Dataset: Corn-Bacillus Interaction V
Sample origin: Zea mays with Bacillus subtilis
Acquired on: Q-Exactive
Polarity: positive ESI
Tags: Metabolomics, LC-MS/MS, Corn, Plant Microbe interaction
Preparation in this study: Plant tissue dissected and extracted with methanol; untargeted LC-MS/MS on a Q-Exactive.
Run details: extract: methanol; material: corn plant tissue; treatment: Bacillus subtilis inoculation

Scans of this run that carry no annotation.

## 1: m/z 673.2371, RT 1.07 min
118.067 3, 144.082 3, 146.060 19, 147.064 1, 159.094 3, 188.047 3, 188.071 100, 189.074 13, 205.097 29, 206.103 3, 343.136 4

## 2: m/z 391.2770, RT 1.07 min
112.113 6, 117.037 13, 149.023 100, 150.027 11, 162.022 7, 166.050 12, 167.034 11, 194.045 84, 195.048 11, 212.055 19, 245.095 21, 256.201 6, 271.212 8, 279.074 6

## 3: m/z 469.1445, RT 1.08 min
110.060 13, 138.055 63, 140.068 100, 152.071 15, 166.050 41, 203.070 12, 208.060 16, 230.081 11, 258.076 25, 276.086 10, 290.102 13, 304.086 7, 314.065 9, 346.092 9

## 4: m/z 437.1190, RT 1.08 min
110.060 12, 138.055 48, 139.039 20, 149.026 9, 163.039 17, 166.050 100, 167.055 11, 175.078 6, 194.047 7, 203.071 13, 208.064 7, 230.084 11, 258.080 18, 276.091 9

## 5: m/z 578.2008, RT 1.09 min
118.066 2, 144.083 3, 146.060 20, 147.065 3, 159.093 1, 185.044 3, 188.071 100, 189.074 12, 205.097 31, 206.103 4, 249.061 6, 334.094 2, 352.106 3, 353.084 6

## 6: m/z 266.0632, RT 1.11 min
84.960 1, 145.028 3, 147.044 47, 148.048 6, 160.037 1, 177.055 12, 178.059 3, 188.032 2, 192.063 1, 204.102 100, 205.106 15, 234.038 6, 248.053 2, 266.063 18

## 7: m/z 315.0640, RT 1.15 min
109.052 14, 124.040 15, 125.007 6, 142.034 6, 152.036 6, 153.002 10, 169.022 7, 170.027 17, 180.032 15, 208.010 5, 215.142 6, 225.997 4, 226.017 100, 227.020 11

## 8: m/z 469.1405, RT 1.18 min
110.060 15, 138.055 73, 140.068 100, 152.071 12, 166.050 38, 203.070 12, 208.061 17, 230.081 13, 258.076 26, 276.086 13, 290.102 12, 314.065 10, 317.077 8, 346.092 8

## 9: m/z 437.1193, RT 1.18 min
110.060 12, 138.055 45, 139.039 13, 152.073 6, 166.050 100, 167.054 8, 175.075 12, 194.047 6, 203.070 9, 208.064 7, 230.085 7, 258.076 17, 276.090 8, 290.106 5

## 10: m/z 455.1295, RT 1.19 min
110.061 16, 138.055 100, 139.040 5, 139.060 8, 140.072 13, 152.072 5, 166.050 67, 167.055 5, 178.052 5, 196.060 17, 203.072 8, 208.061 17, 258.080 11, 294.094 48

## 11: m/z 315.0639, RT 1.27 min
109.052 17, 124.039 13, 153.001 8, 159.065 14, 169.022 6, 170.027 16, 176.092 13, 180.029 19, 208.009 5, 216.123 45, 225.996 5, 226.017 100, 227.020 12, 315.065 7

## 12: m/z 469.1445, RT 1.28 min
110.060 18, 138.055 100, 140.068 18, 152.071 24, 166.050 82, 167.054 9, 203.073 15, 208.060 41, 230.081 13, 258.076 28, 276.086 12, 314.071 11, 317.077 18, 332.083 9

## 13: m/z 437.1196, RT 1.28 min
110.060 12, 111.045 2, 122.061 3, 123.045 5, 138.055 45, 139.039 14, 139.060 3, 140.068 15, 149.025 5, 166.050 100, 167.056 9, 203.073 9, 258.079 6, 276.091 6

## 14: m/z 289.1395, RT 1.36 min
84.961 16, 90.977 21, 123.045 6, 135.046 9, 139.039 45, 166.050 100, 167.055 9, 192.913 6, 237.912 7, 244.085 7, 248.904 8, 261.087 4, 267.006 6, 268.013 4

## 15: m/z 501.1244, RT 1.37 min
76.022 12, 104.018 14, 138.055 14, 140.068 100, 141.072 11, 143.027 21, 166.050 9, 171.023 7, 177.033 9, 179.051 6, 189.033 71, 190.039 6, 233.062 6, 261.054 14

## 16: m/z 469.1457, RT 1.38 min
110.060 20, 138.055 100, 139.058 10, 152.071 15, 166.050 59, 196.063 8, 203.070 9, 208.060 21, 230.081 11, 258.076 28, 259.082 7, 276.086 8, 290.102 14, 318.098 9

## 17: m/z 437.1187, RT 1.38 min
110.060 14, 111.046 5, 122.061 4, 138.055 53, 139.039 10, 140.068 10, 166.050 100, 167.056 9, 175.078 7, 194.047 4, 203.073 10, 208.063 5, 258.080 8, 276.091 5

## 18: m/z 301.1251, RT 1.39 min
84.960 1, 85.029 1, 86.097 21, 116.064 1, 116.072 4, 171.149 9, 185.165 8, 189.126 3, 199.147 3, 199.183 2, 208.064 1, 213.162 2, 267.854 1, 301.125 100

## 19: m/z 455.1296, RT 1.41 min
110.060 19, 138.055 100, 139.040 6, 139.059 7, 140.070 5, 166.050 70, 167.056 4, 196.064 17, 203.072 4, 208.063 6, 216.068 5, 258.080 6, 276.088 6, 304.084 6

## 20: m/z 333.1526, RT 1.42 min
84.961 1, 86.097 25, 87.101 5, 137.061 1, 145.030 2, 147.045 1, 155.072 1, 156.079 1, 157.135 1, 167.072 1, 171.101 2, 177.057 3, 219.137 1, 333.152 100

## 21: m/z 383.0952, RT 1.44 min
125.086 5, 138.056 9, 139.041 6, 140.068 100, 177.056 10, 185.042 84, 207.151 6, 220.062 21, 221.042 49, 223.031 11, 223.096 5, 267.094 4, 293.016 5, 323.091 6

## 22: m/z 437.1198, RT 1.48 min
95.050 3, 110.060 14, 111.045 6, 138.055 53, 139.039 13, 139.060 4, 147.046 5, 149.025 5, 166.050 100, 167.054 11, 194.048 6, 208.063 3, 258.079 3, 274.081 3

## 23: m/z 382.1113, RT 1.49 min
110.061 4, 130.087 1, 138.055 15, 139.060 3, 140.068 15, 141.073 1, 176.073 1, 177.057 4, 185.044 1, 185.119 1, 220.058 32, 221.064 2, 263.003 2, 382.111 100

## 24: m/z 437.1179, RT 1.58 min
86.097 5, 110.061 13, 111.045 6, 122.061 5, 123.045 6, 138.055 57, 139.039 18, 147.046 6, 164.017 14, 166.050 100, 167.056 7, 171.067 7, 230.084 5, 258.080 7

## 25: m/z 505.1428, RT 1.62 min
148.041 4, 160.039 6, 164.035 7, 166.051 3, 212.041 4, 240.011 5, 240.033 100, 280.079 9, 327.070 15, 345.074 20, 367.095 4, 417.127 7, 455.108 11, 505.143 7

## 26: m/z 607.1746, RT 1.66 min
83.011 2, 140.070 2, 185.043 4, 188.032 12, 222.009 1, 240.020 2, 248.052 4, 280.050 2, 280.079 41, 281.082 5, 350.024 3, 350.085 100, 351.088 20, 352.097 2

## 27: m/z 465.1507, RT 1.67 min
75.044 5, 140.068 100, 163.039 6, 272.092 7, 300.091 10, 301.093 6, 313.080 4, 318.102 6, 327.098 11, 332.119 5, 345.108 4, 370.079 4, 401.098 5, 433.123 4

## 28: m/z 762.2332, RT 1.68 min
85.029 16, 188.034 8, 211.075 13, 215.071 26, 228.102 18, 248.053 9, 257.081 48, 274.107 57, 275.115 7, 280.050 5, 280.079 100, 281.082 14, 419.141 6, 436.169 7

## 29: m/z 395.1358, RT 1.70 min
110.060 22, 135.044 6, 138.055 80, 139.058 7, 145.028 7, 163.039 60, 164.042 8, 185.042 8, 232.071 19, 233.078 17, 255.018 4, 258.076 14, 290.102 6, 395.131 100

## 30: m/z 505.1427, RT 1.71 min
160.037 54, 163.041 24, 256.027 28, 329.116 15, 340.079 31, 345.080 16, 367.092 19, 385.101 31, 417.127 100, 418.130 33, 455.104 35, 456.115 12, 487.140 12, 505.143 61

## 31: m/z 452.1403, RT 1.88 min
84.081 21, 110.060 17, 138.055 49, 139.039 17, 147.044 35, 165.055 10, 166.050 100, 167.053 20, 287.054 30, 288.058 34, 289.060 56, 290.063 16, 376.223 18, 420.250 14

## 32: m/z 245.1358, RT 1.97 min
86.097 10, 87.100 1, 124.087 1, 132.102 1, 245.136 100

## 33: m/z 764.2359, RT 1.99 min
85.028 5, 95.049 2, 97.028 2, 110.060 3, 122.060 2, 123.044 3, 138.055 4, 166.050 90, 167.053 7, 194.045 100, 195.048 11, 212.055 65, 213.059 7, 294.028 2

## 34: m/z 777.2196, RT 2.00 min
123.044 5, 137.047 6, 153.054 6, 166.050 93, 167.053 8, 181.037 13, 194.045 100, 195.048 11, 196.060 62, 197.064 7, 212.055 32, 224.055 94, 225.059 12, 242.066 17

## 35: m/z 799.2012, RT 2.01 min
169.047 3, 185.042 83, 186.045 6, 191.055 16, 203.052 19, 218.042 4, 231.047 49, 232.051 4, 246.037 3, 396.090 14, 409.098 4, 426.101 100, 427.104 19, 495.084 3

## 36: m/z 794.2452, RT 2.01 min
85.028 4, 137.047 3, 153.054 5, 166.050 20, 181.037 11, 194.045 20, 195.049 2, 196.060 63, 197.064 6, 212.055 12, 224.055 100, 225.059 13, 242.066 51, 243.069 6

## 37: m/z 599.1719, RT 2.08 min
85.029 4, 110.060 6, 122.060 3, 123.044 4, 127.039 4, 138.055 12, 147.044 9, 166.050 100, 167.054 9, 177.055 9, 194.045 98, 195.048 11, 212.055 29, 213.059 4

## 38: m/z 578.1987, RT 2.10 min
130.065 5, 138.055 5, 140.070 8, 145.076 3, 150.055 4, 157.076 27, 158.080 3, 203.081 100, 204.085 14, 214.071 7, 325.118 13, 342.145 26, 343.148 7, 578.196 3

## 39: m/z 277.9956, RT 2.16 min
84.960 100, 86.097 12, 102.970 23, 120.981 10, 138.992 1, 147.081 2, 192.064 2, 220.059 2, 228.018 3, 240.018 3, 248.053 4, 258.028 3, 268.012 2, 277.997 5

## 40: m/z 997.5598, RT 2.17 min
98.096 4, 155.118 8, 214.192 3, 229.202 5, 251.070 5, 265.086 14, 450.238 4, 464.254 6, 476.253 3, 493.281 100, 494.284 33, 495.287 3, 505.280 9, 506.284 3

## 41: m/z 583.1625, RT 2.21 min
137.023 100, 179.034 27, 249.039 15, 261.043 18, 285.044 23, 315.054 26, 329.065 18, 333.065 19, 347.077 15, 359.076 30, 377.087 58, 395.099 30, 511.127 23, 515.262 28

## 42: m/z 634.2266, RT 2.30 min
93.034 10, 106.041 6, 121.065 11, 125.060 5, 149.060 35, 153.091 11, 177.055 29, 178.058 4, 181.086 26, 182.092 4, 198.053 10, 209.081 100, 210.084 14, 216.063 25

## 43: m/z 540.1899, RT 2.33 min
93.034 12, 106.041 9, 121.065 15, 125.060 8, 149.060 41, 150.063 4, 153.091 15, 177.055 34, 178.058 4, 181.086 31, 182.089 3, 209.081 100, 210.084 14, 223.042 7

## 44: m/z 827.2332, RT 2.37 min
96.018 18, 97.026 16, 113.021 17, 141.052 16, 157.047 20, 169.047 30, 185.042 37, 186.050 16, 231.047 30, 246.037 31, 379.087 37, 409.098 100, 410.103 29, 440.116 27

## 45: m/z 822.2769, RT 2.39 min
137.047 4, 153.055 7, 166.050 33, 181.037 12, 194.045 10, 196.036 3, 196.060 100, 197.064 10, 224.055 36, 225.062 11, 226.071 6, 256.081 25, 437.143 8, 447.345 4

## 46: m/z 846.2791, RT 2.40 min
95.010 7, 96.018 9, 97.026 8, 113.021 10, 125.021 8, 128.044 7, 141.052 8, 157.047 10, 169.047 16, 185.042 31, 231.047 31, 379.087 100, 380.092 23, 410.106 13

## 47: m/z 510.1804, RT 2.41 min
93.034 12, 106.041 8, 121.065 16, 125.060 7, 147.044 4, 149.060 41, 150.063 5, 153.091 13, 177.055 34, 181.050 23, 181.086 30, 193.032 8, 209.081 100, 210.084 16

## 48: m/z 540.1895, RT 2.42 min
93.033 13, 106.041 7, 121.065 13, 125.060 7, 149.060 39, 153.091 15, 177.055 33, 181.086 32, 185.045 5, 209.081 100, 210.084 13, 223.046 7, 329.084 27, 347.095 10

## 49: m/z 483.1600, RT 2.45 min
149.060 52, 150.063 35, 166.050 26, 177.055 43, 178.059 30, 181.086 34, 182.090 26, 196.060 24, 209.081 100, 210.084 90, 211.090 66, 230.081 23, 258.076 43, 290.102 32

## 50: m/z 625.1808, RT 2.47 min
85.029 19, 127.040 7, 129.056 6, 151.039 23, 245.048 7, 265.086 9, 273.039 32, 288.063 7, 289.061 8, 301.034 100, 302.037 9, 325.070 9, 439.103 9, 625.176 8

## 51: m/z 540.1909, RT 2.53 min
85.029 7, 93.034 13, 106.041 10, 121.066 16, 125.060 8, 149.060 44, 153.091 16, 177.055 34, 178.058 5, 181.086 36, 209.081 100, 210.085 15, 303.049 8, 377.024 5

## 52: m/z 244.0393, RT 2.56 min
86.097 4, 123.082 2, 152.004 3, 161.988 3, 166.052 2, 167.108 3, 170.015 3, 179.997 27, 197.982 3, 198.007 100, 199.011 8, 216.018 16, 217.024 2, 221.023 5

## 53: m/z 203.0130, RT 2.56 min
84.960 1, 118.023 5, 123.016 1, 127.029 17, 132.020 3, 139.982 3, 141.026 48, 150.031 100, 159.037 8, 165.042 3, 166.036 1, 179.999 2, 189.039 2, 198.007 9

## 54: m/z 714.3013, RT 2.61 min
161.060 16, 167.070 100, 168.074 10, 175.075 24, 187.075 39, 277.085 9, 281.117 28, 309.111 33, 341.138 66, 342.142 18, 353.138 12, 435.192 9, 478.234 15, 576.281 15

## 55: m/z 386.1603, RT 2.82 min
86.097 6, 109.030 4, 130.086 50, 137.060 7, 183.083 5, 201.055 12, 207.068 5, 211.075 40, 212.079 7, 215.070 100, 216.074 17, 257.081 54, 258.084 11, 386.160 67

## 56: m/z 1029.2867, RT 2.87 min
85.029 16, 147.044 30, 247.060 62, 273.075 83, 299.054 46, 329.065 14, 395.077 30, 413.087 100, 414.089 23, 419.078 17, 431.098 41, 533.109 24, 599.139 33, 685.158 22

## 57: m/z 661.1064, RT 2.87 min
177.055 33, 385.024 58, 389.018 35, 395.007 27, 403.034 100, 404.038 23, 413.019 64, 414.021 17, 421.043 14, 431.029 65, 432.033 14, 469.044 19, 487.055 59, 488.060 18

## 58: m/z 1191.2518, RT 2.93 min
385.024 71, 389.025 24, 395.012 18, 403.034 100, 404.040 19, 413.018 48, 421.047 15, 431.030 54, 453.088 23, 487.064 27, 599.150 22, 615.179 28, 617.149 45, 633.121 10

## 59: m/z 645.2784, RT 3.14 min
85.029 13, 287.059 15, 293.216 15, 347.102 5, 367.250 12, 383.016 6, 385.262 12, 386.267 4, 387.046 4, 415.036 4, 471.070 4, 483.229 22, 583.080 4, 645.273 100

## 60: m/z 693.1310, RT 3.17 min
313.070 6, 367.021 6, 385.023 48, 386.026 10, 389.025 7, 401.018 36, 402.028 5, 403.034 100, 404.037 23, 419.028 12, 421.045 14, 441.048 8, 469.044 15, 487.054 11

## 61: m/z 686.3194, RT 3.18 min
119.049 26, 120.058 15, 153.102 14, 155.118 40, 239.187 16, 265.086 100, 266.089 19, 419.196 13, 493.282 33, 494.284 16, 503.266 56, 504.268 22, 521.276 45, 522.278 17

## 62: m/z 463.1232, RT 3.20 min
139.039 24, 166.050 24, 184.073 47, 193.086 23, 299.054 100, 300.058 23, 313.070 21, 329.065 24, 339.086 45, 351.253 22, 367.082 30, 395.077 67, 413.086 46, 431.098 16

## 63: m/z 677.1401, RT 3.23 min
351.022 9, 369.028 57, 370.035 12, 373.022 15, 385.024 42, 387.039 100, 388.042 21, 403.033 15, 405.049 15, 425.062 9, 441.057 7, 453.049 29, 467.075 8, 471.069 12

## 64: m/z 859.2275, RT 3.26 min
105.035 6, 268.817 5, 269.066 6, 496.585 7, 613.164 11, 859.227 100

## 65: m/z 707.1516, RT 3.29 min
162.024 16, 179.051 12, 233.063 13, 399.038 50, 400.048 12, 403.040 15, 415.034 31, 417.050 100, 418.053 24, 433.051 12, 435.067 15, 483.068 17, 543.283 16, 561.283 41

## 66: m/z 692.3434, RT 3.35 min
145.062 10, 231.046 17, 275.200 52, 332.206 12, 367.253 10, 407.241 11, 425.249 9, 435.239 10, 442.271 8, 453.247 10, 509.279 20, 527.277 100, 528.281 35, 545.296 16

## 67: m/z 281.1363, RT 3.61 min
81.071 8, 84.960 22, 95.051 8, 95.086 9, 123.118 9, 126.065 6, 147.119 7, 166.887 7, 197.873 6, 206.968 7, 216.953 11, 235.964 7, 249.112 11, 281.140 100

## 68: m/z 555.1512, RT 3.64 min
81.034 5, 109.028 36, 127.040 3, 177.056 4, 184.075 4, 261.136 2, 315.055 10, 323.097 31, 324.098 5, 331.081 100, 340.094 44, 341.105 10, 449.131 11, 548.793 2

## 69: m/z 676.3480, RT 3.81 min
170.100 41, 231.043 11, 272.119 28, 273.125 12, 277.215 13, 334.221 10, 409.252 10, 426.267 16, 511.284 13, 529.294 100, 530.297 39, 531.294 8, 583.304 8, 601.314 9

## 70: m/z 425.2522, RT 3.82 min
82.013 1, 90.978 4, 129.846 1, 134.903 1, 145.030 6, 147.046 2, 177.055 15, 220.936 2, 232.928 7, 250.942 4, 330.355 1, 338.304 7, 409.384 2, 425.251 100

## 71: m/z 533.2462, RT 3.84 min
86.097 9, 125.001 4, 125.097 4, 131.051 5, 134.982 9, 147.044 6, 184.073 76, 185.077 8, 287.024 5, 287.055 98, 365.236 6, 421.256 100, 422.259 30, 533.248 20

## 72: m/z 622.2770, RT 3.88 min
147.046 8, 184.073 13, 221.056 4, 251.068 8, 278.079 19, 287.055 32, 288.059 26, 349.182 22, 475.233 10, 493.234 77, 494.238 22, 577.266 8, 604.278 10, 622.278 100

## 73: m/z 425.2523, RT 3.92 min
90.978 10, 101.060 14, 123.118 13, 140.146 9, 145.030 12, 177.055 46, 203.056 20, 220.937 7, 232.929 14, 250.943 9, 258.173 4, 338.309 4, 380.285 4, 425.252 100

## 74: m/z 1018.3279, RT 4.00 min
91.055 4, 119.049 9, 147.044 100, 148.048 7, 162.024 5, 179.051 5, 191.071 7, 207.089 7, 211.079 4, 223.043 33, 224.049 4, 308.096 4, 323.097 6, 369.112 10

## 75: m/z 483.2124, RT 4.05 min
81.071 4, 93.071 2, 95.086 2, 107.086 3, 133.102 3, 134.982 16, 191.074 4, 269.178 4, 270.178 7, 275.204 5, 371.175 5, 371.220 100, 372.223 27, 483.213 21

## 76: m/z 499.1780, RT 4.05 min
147.045 5, 176.955 3, 331.157 33, 349.169 100, 350.173 35, 361.037 7, 365.235 4, 425.148 4, 435.068 23, 439.162 4, 467.158 7, 485.162 29, 486.171 6, 499.175 36

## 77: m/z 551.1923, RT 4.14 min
86.097 4, 91.054 6, 119.049 14, 147.044 100, 148.047 11, 151.075 3, 161.060 3, 172.052 6, 184.073 41, 185.077 4, 207.065 3, 215.071 5, 355.118 5, 387.145 4

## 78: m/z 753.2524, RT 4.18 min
82.887 4, 147.045 37, 161.062 7, 362.117 7, 363.126 5, 377.103 5, 392.128 7, 556.177 6, 726.293 5, 753.251 100

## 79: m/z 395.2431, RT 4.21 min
83.086 2, 90.977 2, 95.086 2, 123.118 2, 147.046 2, 164.827 2, 232.041 2, 259.950 2, 263.129 3, 346.662 2, 395.242 100

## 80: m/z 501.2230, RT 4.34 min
81.071 2, 107.086 1, 109.102 1, 124.113 2, 134.982 16, 147.046 2, 209.021 2, 293.214 2, 333.209 5, 389.230 100, 390.234 28, 391.246 5, 407.243 3, 501.222 42

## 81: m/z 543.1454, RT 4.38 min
81.778 3, 147.046 14, 374.963 5, 543.146 100

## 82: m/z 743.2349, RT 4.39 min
91.055 4, 107.049 6, 119.049 13, 147.044 100, 148.047 10, 167.070 34, 181.050 26, 201.055 7, 233.081 14, 261.075 8, 387.144 21, 388.154 5, 415.139 25, 416.149 5

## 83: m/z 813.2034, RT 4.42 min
119.050 7, 131.051 8, 147.044 100, 148.048 8, 167.072 6, 184.076 18, 187.078 23, 239.023 29, 248.039 6, 257.036 15, 408.096 7, 427.144 6, 768.223 6, 813.211 30

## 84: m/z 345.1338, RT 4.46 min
80.949 10, 131.051 14, 191.073 14, 225.093 4, 253.090 10, 267.105 9, 285.116 9, 295.097 15, 298.088 4, 299.094 5, 313.074 4, 313.107 100, 314.112 30, 345.132 19

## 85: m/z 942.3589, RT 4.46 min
119.050 8, 133.066 3, 147.044 100, 148.049 13, 161.061 5, 167.073 13, 245.059 5, 245.081 71, 246.089 12, 367.125 12, 399.142 16, 400.156 3, 417.160 4, 563.202 12

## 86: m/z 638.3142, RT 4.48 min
147.046 27, 159.894 5, 278.077 13, 365.219 28, 454.414 5, 473.141 9, 507.188 7, 509.265 88, 510.281 28, 545.289 6, 547.180 9, 554.384 6, 638.309 100

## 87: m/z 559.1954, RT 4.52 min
103.055 10, 131.049 100, 132.054 13, 133.067 8, 137.060 21, 147.046 9, 161.060 40, 162.064 3, 163.076 58, 164.081 10, 179.073 4, 185.059 5, 233.083 9, 277.220 5

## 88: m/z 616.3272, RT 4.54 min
81.070 5, 95.086 4, 170.102 11, 231.047 8, 256.137 20, 277.220 8, 340.233 7, 358.162 8, 359.166 4, 366.254 10, 469.274 100, 470.276 37, 471.286 8, 541.304 9

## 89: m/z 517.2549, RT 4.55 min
83.087 3, 119.050 2, 134.982 14, 147.044 16, 165.130 3, 209.022 3, 277.220 2, 349.235 6, 405.185 3, 405.262 100, 406.265 31, 407.275 4, 423.281 3, 517.253 28

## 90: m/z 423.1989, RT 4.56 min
81.071 5, 90.978 25, 109.102 5, 205.050 3, 206.157 45, 220.938 18, 229.052 3, 236.167 4, 238.184 19, 268.191 100, 269.198 7, 288.924 6, 355.192 5, 405.194 4

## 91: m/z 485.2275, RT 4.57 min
81.071 2, 93.071 5, 134.982 17, 147.044 18, 179.145 5, 291.105 2, 317.214 6, 323.133 2, 373.235 100, 374.239 34, 375.248 2, 391.251 6, 469.242 2, 485.225 23
